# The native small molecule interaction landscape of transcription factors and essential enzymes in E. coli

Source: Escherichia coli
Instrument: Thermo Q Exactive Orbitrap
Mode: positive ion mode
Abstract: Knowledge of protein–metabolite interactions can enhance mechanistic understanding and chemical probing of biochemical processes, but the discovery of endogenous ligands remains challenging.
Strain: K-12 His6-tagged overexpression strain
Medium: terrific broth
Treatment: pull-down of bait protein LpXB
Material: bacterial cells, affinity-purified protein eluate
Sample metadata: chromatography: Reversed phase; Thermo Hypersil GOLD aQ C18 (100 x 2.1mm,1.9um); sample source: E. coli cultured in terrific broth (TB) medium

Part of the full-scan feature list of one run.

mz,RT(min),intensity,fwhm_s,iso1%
265.130,0.24,1.2e5,15,-
265.136,0.31,1.1e5,44,-
265.364,0.37,1.6e5,37,-
118.156,0.37,1.2e5,27,-
265.133,0.58,1.3e5,12,-
301.224,0.90,5.1e6,6,12
317.219,0.90,9.3e5,5,-
850.072,0.90,2.3e5,5,-
411.182,0.90,2.0e5,5,-
319.258,0.90,1.5e5,7,-
239.224,0.92,9.2e8,6,13
297.183,0.92,1.8e7,5,14
219.242,0.92,1.6e7,6,13
279.263,0.92,1.1e7,10,16
277.201,0.92,7.3e6,5,17
240.221,0.92,6.3e6,6,-
255.219,0.92,5.2e6,6,18
160.086,0.92,3.6e6,6,-
301.177,0.92,2.3e6,5,-
242.218,0.92,2.3e6,6,13
222.086,0.92,1.2e6,5,-
263.109,0.92,8.3e5,8,-
260.063,0.92,5.1e5,5,-
200.104,0.92,4.8e5,5,-
337.146,0.92,4.5e5,8,-
1336.343,0.92,3.1e5,7,-
307.136,0.92,2.5e5,5,-
261.093,0.92,2.4e5,5,-
178.143,0.92,1.9e5,7,-
319.135,0.94,1.3e6,9,-
162.083,0.94,1.3e6,6,-
198.063,0.94,1.0e6,5,-
393.172,0.94,8.2e5,6,-
233.099,0.94,4.4e5,8,-
467.209,0.94,3.2e5,6,-
231.083,0.94,2.9e5,5,-
449.198,0.94,2.3e5,12,-
118.122,0.96,3.5e8,42,6
164.929,0.96,4.5e6,6,-
245.099,0.96,1.8e6,9,-
